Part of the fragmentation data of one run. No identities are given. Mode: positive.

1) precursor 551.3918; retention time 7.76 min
[551.392,100], [549.376,40], [185.031,8], [488.314,8], [544.436,8], [516.233,8], [157.097,8], [245.190,8], [327.162,8], [430.198,8], [514.229,8], [299.358,8], [497.777,8], [530.033,7]

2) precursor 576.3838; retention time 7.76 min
[576.384,100], [573.399,16], [574.383,8], [317.174,8], [233.109,6], [235.126,5], [319.182,4], [507.376,4], [321.179,4], [513.409,3], [191.022,3], [416.110,3], [265.968,3], [494.336,3]

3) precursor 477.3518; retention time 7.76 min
[477.356,100], [475.369,33], [193.084,16], [475.328,15], [77.024,11], [111.047,11], [474.360,10], [221.119,9], [125.064,9], [343.261,9], [321.240,8], [153.056,8], [397.314,8], [171.063,8]

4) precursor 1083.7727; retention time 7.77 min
[1083.768,100], [631.426,3], [1079.734,3], [589.405,3], [523.385,3], [551.399,3], [1080.715,3], [1000.649,3], [521.381,3], [213.166,2], [265.903,2], [226.951,2], [467.174,2], [533.386,2]

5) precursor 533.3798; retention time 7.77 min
[533.384,100], [222.116,25], [516.414,21], [531.701,20], [412.887,18], [531.361,18], [229.144,17], [531.380,17], [424.865,16], [530.397,16], [287.228,16], [221.116,15], [226.207,15], [294.269,15]

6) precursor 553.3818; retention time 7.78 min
[553.382,100], [551.391,9], [550.376,1], [551.622,1], [301.213,1], [107.087,1], [153.125,1], [532.673,1], [550.627,1], [367.291,1], [520.408,1], [544.984,1], [171.109,1], [266.118,1]

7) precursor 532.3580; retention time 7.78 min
[532.357,100], [529.393,3], [195.095,2], [221.104,2], [231.133,2], [530.405,2], [525.009,2], [415.915,2], [422.168,2], [251.128,2], [489.348,2], [481.959,2], [363.229,2], [300.803,2]

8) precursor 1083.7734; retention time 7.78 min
[1083.772,100], [1080.739,5], [1081.745,5], [589.443,3], [663.488,3], [643.349,3], [573.369,3], [363.267,3], [574.417,3], [1081.695,3], [680.852,3], [379.220,2], [919.643,2], [1081.240,2]

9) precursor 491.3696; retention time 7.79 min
[235.129,100], [491.365,62], [236.136,13], [489.342,13], [144.053,11], [220.930,11], [489.409,10], [313.270,10], [394.817,10], [159.113,9], [195.137,9], [115.056,9], [148.994,9], [240.736,9]

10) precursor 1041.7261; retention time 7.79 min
[1041.724,100], [1039.697,11], [226.954,8], [589.388,6], [1039.776,6], [633.426,5], [491.376,5], [133.097,5], [425.279,5], [158.963,4], [617.393,4], [531.384,4], [519.376,4], [575.388,4]

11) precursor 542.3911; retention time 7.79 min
[539.391,100], [317.171,93], [540.385,66], [510.339,57], [172.035,44], [485.366,44], [312.198,42], [257.095,39], [374.195,37], [497.342,36], [540.708,36], [95.091,35], [184.883,35], [510.843,35]

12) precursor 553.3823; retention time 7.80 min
[553.382,100], [551.387,6], [550.386,2], [550.632,1], [550.448,1], [313.190,1], [342.219,1], [550.686,1], [487.293,1], [526.664,1], [217.095,1], [168.093,1], [228.123,1], [367.341,1]

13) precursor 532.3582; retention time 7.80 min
[532.358,100], [252.129,3], [249.105,3], [530.384,3], [277.179,3], [209.121,3], [489.324,2], [529.360,2], [495.787,2], [465.349,2], [334.206,2], [207.107,2], [231.142,2], [514.374,2]

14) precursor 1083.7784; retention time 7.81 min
[1083.771,100], [226.951,20], [1081.759,15], [467.349,8], [589.398,7], [615.403,7], [156.948,6], [562.164,6], [455.234,5], [277.175,5], [251.211,5], [171.152,5], [227.186,5], [830.437,5]

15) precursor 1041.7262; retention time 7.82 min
[1041.723,100], [573.413,44], [317.175,26], [177.089,17], [574.414,16], [165.085,15], [489.341,15], [413.265,15], [1039.684,14], [578.424,14], [359.143,14], [651.475,13], [489.392,13], [743.445,13]

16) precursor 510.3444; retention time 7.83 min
[510.344,100], [467.347,22], [507.359,13], [508.366,9], [507.394,8], [508.823,6], [443.303,6], [429.311,6], [444.313,5], [430.701,4], [469.352,4], [445.305,4], [468.348,4], [475.363,3]

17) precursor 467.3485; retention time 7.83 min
[467.349,100], [393.352,10], [186.884,10], [212.963,10], [465.331,9], [108.089,9], [393.885,9], [465.346,9], [304.273,8], [360.191,8], [153.127,8], [423.323,8], [239.125,8], [391.336,8]

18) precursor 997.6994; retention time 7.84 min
[997.697,100], [467.347,36], [533.379,35], [551.382,30], [489.351,22], [465.366,19], [468.351,17], [699.472,15], [552.371,13], [333.193,13], [233.116,12], [531.366,12], [993.667,12], [530.378,12]

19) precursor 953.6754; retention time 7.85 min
[953.673,100], [489.355,20], [233.116,18], [491.368,15], [477.362,10], [573.353,8], [572.390,8], [541.410,7], [950.635,7], [443.304,6], [951.621,6], [949.700,5], [599.444,5], [447.336,5]

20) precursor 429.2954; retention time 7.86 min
[429.295,100], [191.033,21], [174.099,19], [234.139,15], [121.091,13], [283.237,13], [131.829,12], [255.157,12], [157.100,11], [324.316,11], [199.104,11], [301.263,10], [258.094,10], [226.951,9]

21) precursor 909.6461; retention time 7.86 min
[909.646,100], [907.616,6], [523.397,5], [905.598,3], [473.367,2], [905.659,2], [907.554,2], [489.361,2], [533.334,2], [627.385,2], [906.623,2], [565.361,2], [874.587,2], [883.922,2]

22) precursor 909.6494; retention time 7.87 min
[909.646,100], [907.646,5], [233.107,4], [907.604,4], [905.656,4], [445.322,3], [906.642,3], [905.586,3], [515.368,3], [191.107,2], [569.677,2], [345.204,2], [443.310,2], [489.337,2]

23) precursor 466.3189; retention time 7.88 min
[466.315,100], [464.375,23], [151.082,18], [125.057,18], [267.163,18], [463.367,18], [426.355,17], [177.127,17], [252.300,16], [425.329,16], [371.323,15], [385.184,15], [309.264,15], [135.112,15]

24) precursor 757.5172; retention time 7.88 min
[757.517,100], [755.537,8], [754.499,5], [503.293,5], [755.462,5], [289.107,4], [754.574,3], [739.945,3], [206.141,3], [755.942,3], [755.813,3], [708.468,3], [738.803,3], [502.270,3]

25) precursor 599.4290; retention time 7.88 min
[599.435,100], [597.425,32], [346.199,18], [345.197,15], [582.367,14], [329.198,13], [319.150,12], [327.292,12], [371.237,12], [284.265,12], [317.171,12], [439.291,11], [410.358,11], [95.084,11]

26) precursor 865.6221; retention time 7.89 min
[865.620,100], [862.590,4], [863.582,3], [226.950,2], [862.663,2], [570.351,2], [861.587,2], [631.414,2], [477.353,2], [749.920,2], [471.340,2], [515.227,2], [864.122,2], [770.503,2]

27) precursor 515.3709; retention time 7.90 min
[261.146,100], [233.111,42], [262.143,23], [513.415,18], [231.100,17], [234.117,14], [235.129,14], [512.684,14], [139.117,11], [375.281,10], [263.129,9], [144.086,9], [163.117,9], [249.155,9]

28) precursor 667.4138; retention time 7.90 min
[599.425,100], [665.476,40], [600.433,27], [601.437,19], [664.454,15], [622.412,15], [353.227,15], [621.406,14], [647.460,10], [663.467,10], [104.989,9], [415.206,9], [311.294,9], [586.690,9]

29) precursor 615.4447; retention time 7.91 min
[615.440,100], [613.444,33], [558.443,31], [317.169,26], [361.194,26], [613.399,25], [612.458,25], [557.439,24], [333.165,21], [547.387,19], [582.404,18], [612.377,17], [191.028,17], [385.202,13]

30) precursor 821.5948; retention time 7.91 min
[821.596,100], [819.560,3], [184.073,2], [817.565,2], [307.142,2], [369.227,1], [230.946,1], [333.204,1], [674.419,1], [434.310,1], [460.506,1], [784.983,1], [686.630,1], [818.205,1]

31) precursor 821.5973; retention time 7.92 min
[821.595,100], [819.562,5], [818.782,2], [226.953,2], [415.276,2], [817.568,2], [818.558,2], [561.410,2], [818.538,2], [377.218,2], [391.207,2], [533.371,2], [535.284,2], [819.621,2]

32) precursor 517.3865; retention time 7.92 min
[261.147,100], [517.387,52], [262.151,24], [233.112,23], [515.374,8], [119.088,6], [161.126,4], [124.844,4], [60.971,4], [203.194,3], [402.273,3], [117.070,3], [147.112,3], [262.197,3]

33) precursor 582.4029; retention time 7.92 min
[582.403,100], [580.422,4], [517.377,4], [579.417,4], [261.144,2], [444.309,2], [233.122,2], [443.310,2], [516.374,2], [293.199,2], [188.917,1], [580.330,1], [177.088,1], [287.164,1]

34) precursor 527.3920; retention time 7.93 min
[527.389,100], [443.304,19], [469.391,19], [471.388,17], [525.369,15], [525.414,15], [100.075,13], [185.888,13], [137.093,12], [281.293,12], [502.354,12], [249.023,11], [463.338,11], [488.843,11]

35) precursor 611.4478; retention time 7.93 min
[611.447,100], [609.440,52], [609.496,18], [609.505,18], [609.760,17], [608.763,16], [582.408,15], [551.121,14], [444.313,14], [232.141,14], [605.058,13], [608.453,13], [171.025,12], [333.170,12]

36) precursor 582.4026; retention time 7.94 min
[582.403,100], [579.426,2], [580.433,2], [580.412,1], [443.312,1], [226.950,1], [233.108,1], [515.317,1], [580.697,1], [477.352,1], [253.144,1], [363.987,1], [203.191,1], [387.682,1]

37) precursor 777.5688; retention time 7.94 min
[777.570,100], [775.533,5], [774.521,3], [519.291,2], [773.527,2], [774.483,2], [705.427,2], [111.076,1], [161.103,1], [421.253,1], [523.370,1], [731.373,1], [776.067,1], [279.079,1]

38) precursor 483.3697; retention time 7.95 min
[483.367,100], [481.365,15], [441.327,12], [373.307,11], [278.962,10], [476.088,10], [139.101,9], [179.805,9], [481.306,9], [265.213,9], [227.063,9], [169.939,8], [174.133,8], [309.103,8]

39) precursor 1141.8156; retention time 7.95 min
[1141.813,100], [226.948,9], [962.613,5], [589.415,4], [1139.793,4], [302.973,4], [67.977,3], [429.287,3], [317.179,3], [333.941,3], [637.466,3], [1137.703,3], [122.104,3], [175.142,3]

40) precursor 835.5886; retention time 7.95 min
[835.585,100], [833.583,39], [226.955,26], [832.593,26], [158.963,24], [505.346,17], [831.611,17], [579.328,14], [362.933,13], [353.227,12], [277.165,12], [647.483,12], [776.990,12], [319.183,12]

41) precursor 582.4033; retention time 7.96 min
[582.402,100], [579.415,2], [305.168,1], [580.423,1], [233.114,1], [580.889,1], [570.279,1], [147.126,1]

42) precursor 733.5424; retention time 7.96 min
[733.541,100], [731.516,3], [665.490,1], [729.459,1], [691.470,1], [731.810,1], [730.490,1], [401.232,1], [489.303,1], [727.360,1], [393.897,1], [726.899,1], [325.183,1], [573.851,1]

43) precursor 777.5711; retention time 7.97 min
[777.565,100], [775.527,25], [774.545,13], [773.520,8], [759.523,7], [417.231,7], [575.419,7], [517.275,6], [550.363,6], [661.424,6], [769.149,5], [320.125,5], [512.305,5], [373.241,5]

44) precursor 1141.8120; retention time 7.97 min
[1141.814,100], [226.953,8], [1139.801,5], [675.443,4], [692.467,4], [573.403,4], [615.411,3], [433.205,3], [545.360,3], [1139.393,3], [770.865,3], [501.363,3], [795.390,3], [321.072,3]

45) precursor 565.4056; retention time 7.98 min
[307.189,100], [565.404,63], [563.414,51], [308.189,37], [226.950,29], [158.962,22], [397.338,15], [544.436,15], [245.143,15], [111.083,14], [459.367,14], [282.267,13], [504.119,13], [173.127,13]

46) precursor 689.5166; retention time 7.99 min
[689.515,100], [687.484,2], [267.117,2], [361.238,1], [333.167,1], [685.451,1], [307.148,1], [433.219,1], [667.474,1], [224.780,1], [554.524,1], [638.456,1], [433.261,1], [142.057,1]

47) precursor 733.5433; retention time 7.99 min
[733.541,100], [731.501,20], [729.507,15], [730.512,13], [403.261,11], [448.252,10], [401.228,9], [305.130,8], [716.477,8], [665.519,7], [479.265,7], [587.426,7], [206.135,6], [581.820,6]

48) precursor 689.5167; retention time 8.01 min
[689.516,100], [687.471,12], [686.490,8], [361.232,8], [433.219,5], [387.239,4], [226.952,3], [351.205,3], [672.449,3], [164.077,3], [137.130,3], [267.112,3], [557.417,3], [431.274,3]

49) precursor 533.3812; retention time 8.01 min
[533.379,100], [249.110,7], [279.158,7], [531.368,6], [531.388,5], [277.137,3], [472.039,3], [316.789,3], [165.123,3], [121.071,3], [226.899,3], [231.109,3], [249.137,3], [337.778,3]

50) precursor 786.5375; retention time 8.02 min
[786.536,100], [783.534,20], [784.540,12], [766.160,10], [782.531,10], [761.492,9], [782.847,9], [782.578,7], [485.392,7], [588.532,7], [580.286,6], [762.727,6], [767.210,6], [357.228,6]

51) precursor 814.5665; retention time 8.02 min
[814.568,100], [795.543,11], [226.954,10], [811.546,9], [802.732,7], [411.211,7], [812.867,7], [513.282,7], [646.869,6], [795.504,6], [810.864,6], [812.568,6], [601.448,6], [763.738,6]

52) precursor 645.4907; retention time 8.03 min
[645.492,100], [642.457,8], [643.468,6], [391.247,4], [389.199,4], [387.208,3], [405.225,3], [620.509,3], [319.179,3], [511.666,3], [113.973,3], [334.210,3], [616.434,3], [617.432,3]

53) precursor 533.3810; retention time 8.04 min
[533.380,100], [531.382,6], [249.120,2], [163.113,2], [131.026,2], [499.713,2], [247.168,2], [287.354,2], [437.197,2], [377.310,2], [391.249,2], [215.793,2], [279.169,2], [195.070,2]

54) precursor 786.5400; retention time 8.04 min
[786.537,100], [784.538,7], [783.529,6], [195.004,5], [715.471,4], [265.960,4], [782.521,4], [487.304,4], [313.280,3], [179.147,3], [279.148,3], [408.036,3], [706.410,3], [770.487,3]

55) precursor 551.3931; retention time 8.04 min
[551.394,100], [295.151,12], [549.413,12], [548.407,9], [101.056,7], [239.123,7], [493.350,7], [165.090,6], [175.037,6], [437.317,6], [481.252,6], [269.175,6], [549.541,6], [111.083,6]

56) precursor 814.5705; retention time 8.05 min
[814.567,100], [812.877,10], [812.567,8], [811.200,8], [534.387,8], [304.981,7], [812.622,7], [533.379,7], [810.874,7], [226.952,7], [749.486,7], [796.508,6], [811.772,6], [363.228,6]

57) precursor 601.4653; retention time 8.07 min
[601.463,100], [599.444,21], [345.201,13], [371.249,6], [347.223,5], [333.164,4], [317.169,4], [533.385,4], [599.913,4], [171.116,4], [346.207,4], [205.123,4], [598.442,3], [122.106,3]

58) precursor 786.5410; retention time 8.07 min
[786.540,100], [783.549,8], [783.856,6], [784.549,5], [226.954,5], [307.145,5], [782.549,4], [366.172,4], [784.075,4], [783.611,4], [629.399,3], [365.142,3], [732.487,3], [751.451,3]

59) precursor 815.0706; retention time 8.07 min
[815.073,100], [813.539,18], [812.877,9], [811.838,6], [810.861,6], [812.543,6], [811.564,6], [443.310,5], [785.526,5], [813.454,5], [718.139,5], [795.481,5], [745.555,4], [707.447,4]

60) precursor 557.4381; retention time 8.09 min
[557.440,100], [555.414,21], [491.374,9], [303.146,9], [555.855,8], [137.096,8], [218.992,8], [361.223,8], [187.115,7], [252.904,7], [273.101,7], [242.145,6], [299.169,6], [275.149,6]

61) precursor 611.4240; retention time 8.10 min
[611.424,100], [609.423,11], [609.090,9], [608.751,5], [608.450,4], [411.370,3], [609.753,3], [591.598,3], [357.013,2], [462.300,2], [604.818,2], [609.894,2], [573.885,2], [320.873,2]

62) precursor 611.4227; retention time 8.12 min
[611.424,100], [609.420,6], [609.462,5], [609.081,4], [608.754,3], [608.857,2], [608.446,2], [609.754,2], [195.059,1], [529.417,1], [607.458,1], [315.149,1], [563.070,1], [443.298,1]

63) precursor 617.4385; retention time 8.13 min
[617.438,100], [361.195,51], [615.472,48], [615.426,30], [333.169,20], [334.162,18], [359.180,15], [362.199,12], [614.475,12], [335.176,11], [533.376,11], [166.093,8], [142.081,8], [504.539,8]

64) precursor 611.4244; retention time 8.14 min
[611.425,100], [609.428,2], [609.084,2], [609.523,1], [609.747,1], [608.433,1], [333.160,1], [608.754,1], [142.941,1], [608.455,1], [607.449,1], [562.947,1], [603.767,1], [608.881,1]

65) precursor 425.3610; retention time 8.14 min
[425.361,100], [185.129,15], [157.101,13], [411.360,13], [161.129,11], [171.119,10], [207.141,10], [173.132,9], [141.068,7], [121.101,7], [93.068,7], [119.086,7], [135.080,7], [147.849,7]

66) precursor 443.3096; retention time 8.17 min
[443.307,100], [441.295,20], [385.340,13], [151.070,9], [121.099,9], [301.207,8], [178.166,8], [95.082,8], [168.163,8], [116.050,8], [403.167,8], [145.102,7], [422.462,7], [191.033,7]

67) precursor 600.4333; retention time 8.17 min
[345.203,100], [317.171,47], [173.152,35], [346.211,25], [318.188,18], [597.424,16], [343.187,15], [214.155,14], [598.470,14], [143.074,14], [597.463,14], [229.160,14], [261.143,14], [525.844,14]

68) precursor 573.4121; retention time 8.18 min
[317.173,100], [318.177,17], [573.414,17], [315.152,7], [316.165,3], [139.110,3], [319.178,3], [571.409,3]

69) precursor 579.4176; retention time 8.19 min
[579.426,100], [577.409,48], [320.194,19], [369.331,19], [576.446,18], [211.099,17], [109.104,16], [317.172,15], [577.484,15], [443.321,14], [150.096,14], [105.090,14], [306.963,14], [240.918,13]

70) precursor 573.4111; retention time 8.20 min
[317.172,100], [573.412,22], [318.174,19], [571.453,9], [319.186,6], [315.154,5], [293.144,3], [275.713,3], [235.091,3], [553.376,3], [229.139,3], [570.445,3], [204.843,2], [271.765,2]

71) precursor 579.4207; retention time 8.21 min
[579.417,100], [577.407,41], [443.308,36], [576.395,24], [576.437,21], [260.249,20], [256.779,19], [293.144,18], [180.079,17], [320.194,17], [184.126,16], [213.105,16], [479.378,16], [534.069,16]

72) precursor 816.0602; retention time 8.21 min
[816.064,100], [813.582,16], [812.554,14], [226.951,10], [813.069,10], [577.408,9], [813.980,8], [366.138,8], [697.221,8], [813.495,8], [813.213,7], [359.248,7], [746.535,7], [345.183,7]

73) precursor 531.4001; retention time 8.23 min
[275.162,100], [276.163,40], [531.393,32], [261.150,24], [528.477,14], [529.387,13], [273.146,10], [515.372,10], [105.065,9], [500.309,8], [133.108,8], [277.175,8], [475.369,8], [354.264,8]

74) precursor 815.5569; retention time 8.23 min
[815.564,100], [812.574,8], [813.544,6], [365.143,6], [619.430,5], [813.914,5], [677.494,4], [813.856,4], [800.484,4], [788.791,4], [331.204,4], [812.212,3], [491.413,3], [813.666,3]

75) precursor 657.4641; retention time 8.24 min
[657.469,100], [401.230,64], [402.233,26], [211.089,19], [377.226,16], [655.445,16], [261.145,15], [399.221,15], [399.210,15], [233.068,13], [654.504,12], [400.217,11], [380.159,10], [469.367,10]

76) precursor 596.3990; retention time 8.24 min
[317.171,100], [596.401,72], [593.437,36], [318.176,23], [594.446,18], [594.418,17], [574.408,15], [343.231,13], [458.344,13], [295.201,12], [109.102,11], [573.894,11], [128.920,10], [295.146,10]

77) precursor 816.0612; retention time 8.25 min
[816.063,100], [813.567,7], [813.008,6], [813.500,6], [365.136,5], [812.554,5], [801.650,4], [524.352,4], [573.406,4], [802.563,4], [802.270,4], [417.334,4], [679.457,4], [799.259,4]

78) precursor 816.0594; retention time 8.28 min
[816.063,100], [813.567,15], [573.409,8], [813.467,6], [226.956,5], [461.298,5], [753.304,5], [389.188,5], [434.220,5], [794.188,5], [522.342,4], [747.508,4], [750.725,4], [561.339,4]

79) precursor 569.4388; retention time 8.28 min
[569.439,100], [317.174,76], [567.427,23], [315.155,21], [313.203,14], [226.949,10], [271.149,9], [158.963,8], [567.064,7], [279.088,7], [318.173,6], [208.945,6], [222.099,6], [314.193,6]

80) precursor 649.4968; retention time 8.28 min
[647.448,100], [647.777,85], [646.461,28], [211.093,21], [391.236,21], [385.289,20], [647.107,19], [393.230,19], [647.014,18], [629.744,17], [362.198,16], [182.089,15], [646.975,15], [477.286,14]

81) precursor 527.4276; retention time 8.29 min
[527.429,100], [525.410,27], [275.152,14], [185.903,13], [95.101,11], [175.140,11], [233.242,11], [273.716,10], [184.884,10], [293.144,10], [332.268,10], [385.348,10], [458.337,10], [137.130,9]

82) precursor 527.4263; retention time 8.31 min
[527.429,100], [525.409,30], [255.189,18], [255.159,14], [275.179,13], [284.218,13], [524.361,13], [211.136,13], [458.319,13], [247.130,12], [443.313,12], [241.103,11], [265.271,11], [117.074,11]

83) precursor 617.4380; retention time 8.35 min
[617.438,100], [333.166,20], [334.167,13], [615.411,11], [614.724,7], [334.213,6], [615.074,6], [243.137,5], [363.209,5], [335.187,4], [303.164,4], [315.158,4], [317.175,4], [337.183,4]

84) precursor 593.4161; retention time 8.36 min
[593.422,100], [591.446,53], [591.425,42], [255.151,32], [590.421,31], [211.091,24], [341.228,23], [313.193,23], [283.266,21], [281.302,20], [307.191,20], [590.897,19], [131.086,19], [527.358,19]

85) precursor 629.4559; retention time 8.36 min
[627.476,100], [173.151,96], [345.196,42], [627.424,42], [373.198,36], [626.432,31], [487.315,30], [185.135,29], [377.226,22], [375.201,22], [544.677,21], [563.434,21], [351.220,20], [284.973,20]

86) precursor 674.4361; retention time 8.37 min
[640.445,100], [640.945,67], [671.504,66], [672.503,34], [641.449,30], [265.961,13], [417.223,12], [605.442,11], [391.247,10], [639.946,9], [431.341,9], [670.517,9], [226.956,8], [347.218,8]

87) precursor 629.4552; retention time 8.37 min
[627.481,100], [429.287,27], [345.212,23], [626.944,22], [627.899,21], [626.988,19], [115.112,19], [371.240,19], [445.303,19], [369.267,18], [173.152,17], [226.958,17], [503.360,16], [559.416,16]

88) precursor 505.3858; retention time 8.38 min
[505.383,100], [302.053,14], [503.408,12], [249.160,11], [267.151,11], [435.352,9], [301.165,9], [415.307,9], [490.408,9], [107.029,9], [182.968,9], [252.884,9], [502.442,9], [191.184,8]

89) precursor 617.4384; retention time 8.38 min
[617.441,100], [333.166,12], [614.444,12], [615.423,9], [615.477,8], [614.745,7], [233.105,4], [331.150,4], [615.078,4], [363.213,4], [598.393,4], [580.525,4], [502.310,3], [243.167,3]

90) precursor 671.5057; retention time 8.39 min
[671.501,100], [640.444,80], [640.946,59], [417.228,57], [641.449,46], [669.495,36], [418.235,23], [415.209,22], [641.970,22], [647.452,20], [639.432,18], [391.243,17], [226.956,17], [429.278,15]

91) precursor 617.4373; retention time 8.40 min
[617.438,100], [333.164,11], [615.432,10], [615.425,6], [335.171,5], [573.442,4], [614.464,4], [331.150,4], [334.171,4], [590.732,4], [363.211,4], [361.200,3], [503.313,3], [614.884,3]

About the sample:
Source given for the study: Homo sapiens
MS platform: maXis
Study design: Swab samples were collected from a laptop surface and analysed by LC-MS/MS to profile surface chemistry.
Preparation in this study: Swabs of laptop surface extracted and analysed by LC-MS/MS on a Bruker maXis instrument.
This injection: setting: laptop surface; material: laptop surface swab
Project: laptop v3
Tags: Laptop
